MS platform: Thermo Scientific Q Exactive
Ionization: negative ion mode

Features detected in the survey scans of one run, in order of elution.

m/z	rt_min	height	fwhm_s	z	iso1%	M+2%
372.275	2.60	3.3e5	6	-	-	-
298.943	2.60	2.3e5	6	-	-	-
99.009	2.60	1.5e5	8	-	-	-
459.332	2.60	1.3e5	7	-	-	-
311.223	2.60	1.2e5	5	-	-	-
253.145	2.60	1.1e5	7	-	-	-
100.869	2.60	6.7e4	7	-	-	-
429.195	2.61	4.6e5	8	-	-	-
361.064	2.61	2.7e5	4	-	-	-
376.271	2.61	2.7e5	7	1	38	-
223.134	2.61	1.3e5	2	-	-	-
164.072	2.61	1.1e5	3	-	-	-
764.544	2.61	1.1e5	5	-	-	-
334.095	2.61	1.0e5	3	-	-	-
347.244	2.61	1.0e5	6	-	-	-
84.009	2.61	9.6e4	4	-	-	-
214.108	2.62	4.2e5	6	-	-	-
512.268	2.62	1.5e5	5	-	-	-
413.018	2.62	1.4e5	4	-	-	-
396.086	2.62	1.2e5	5	-	-	-
227.165	2.62	5.1e4	4	-	-	-
94.083	2.62	4.2e4	6	-	-	-
192.049	2.62	4.1e5	5	-	-	-
451.206	2.62	1.8e5	2	-	-	-
511.220	2.62	1.7e5	8	-	-	-
447.063	2.62	1.5e5	3	-	-	-
267.090	2.62	1.1e5	6	-	-	-
156.103	2.62	1.0e5	6	-	-	-
138.092	2.62	4.6e4	6	-	-	-
470.243	2.63	2.8e5	10	1	29	-
389.381	2.63	2.4e5	6	-	-	-
453.204	2.63	1.5e5	4	-	-	-
415.016	2.63	1.3e5	4	-	-	-
449.173	2.63	1.3e5	5	-	-	-
371.281	2.63	1.2e5	5	-	-	-
763.521	2.63	1.1e5	5	-	-	-
289.102	2.63	1.1e5	5	-	-	-
279.124	2.63	1.0e5	5	-	-	-
80.965	2.63	1.0e5	7	-	-	-
361.479	2.63	6.9e4	3	-	-	-
74.024	2.63	4.2e4	20	-	-	-
461.348	2.64	2.0e5	5	-	-	-
373.046	2.64	1.6e5	13	-	-	-
127.040	2.64	1.6e5	17	-	-	-
333.229	2.64	1.4e5	6	-	-	-
72.993	2.64	9.0e4	4	-	-	-
443.223	2.64	8.8e4	5	-	-	-
212.129	2.64	8.7e4	3	-	-	-
126.953	2.64	8.5e4	3	-	-	-
215.015	2.64	8.5e4	5	-	-	-
224.056	2.64	8.2e4	3	-	-	-
427.287	2.64	8.2e4	3	-	-	-
215.010	2.64	8.1e4	3	-	-	-
269.212	2.64	7.7e4	10	-	-	-
123.056	2.64	7.3e4	16	-	-	-
493.123	2.64	7.2e4	4	-	-	-
225.008	2.64	6.5e4	5	-	-	-
202.051	2.65	3.9e5	6	-	-	-
403.270	2.65	1.6e5	5	1	20	-
413.197	2.65	1.4e5	5	-	-	-
127.015	2.65	1.4e5	37	-	-	-
208.935	2.65	1.2e5	18	-	-	-
407.256	2.65	1.2e5	3	-	-	-
137.024	2.65	1.2e5	15	-	-	-
137.987	2.65	1.2e5	8	-	-	-
132.045	2.65	1.1e5	6	-	-	-
489.171	2.65	1.0e5	9	-	-	-
487.174	2.65	9.6e4	6	-	-	-
510.224	2.65	7.8e4	2	-	-	-
116.080	2.65	7.7e4	2	-	-	-
409.273	2.65	6.6e4	6	-	-	-
375.043	2.65	6.5e4	4	-	-	-
459.202	2.65	6.4e4	6	-	-	-
453.222	2.65	6.0e4	4	-	-	-
119.976	2.65	6.0e4	6	-	-	-
163.076	2.66	3.8e5	5	-	-	-
145.087	2.66	1.9e5	6	-	-	-
127.004	2.66	9.9e4	8	-	-	-
299.259	2.66	9.0e4	5	-	-	-
203.083	2.66	8.1e4	6	-	-	-
173.118	2.66	6.4e4	7	-	-	-
144.066	2.66	6.2e4	19	-	-	-
627.520	2.66	6.2e4	5	-	-	-
303.233	2.66	6.2e4	7	-	-	-
90.028	2.66	5.9e4	47	-	-	-
97.029	2.66	5.8e4	47	-	-	-
142.051	2.66	5.6e4	55	-	-	-
476.193	2.66	4.9e4	3	-	-	-
173.082	2.66	4.6e4	13	-	-	-
117.929	2.66	4.6e4	16	-	-	-
313.239	2.66	4.6e4	8	-	-	-
95.976	2.66	4.6e4	10	-	-	-
136.016	2.66	4.4e4	9	-	-	-
171.020	2.66	4.1e4	47	-	-	-
118.030	2.67	1.4e5	10	-	-	-
183.103	2.67	1.2e5	34	-	-	-
213.150	2.67	1.1e5	6	-	-	-
132.082	2.67	9.7e4	5	-	-	-
134.025	2.67	8.8e4	12	-	-	-
349.202	2.67	8.7e4	5	-	-	-
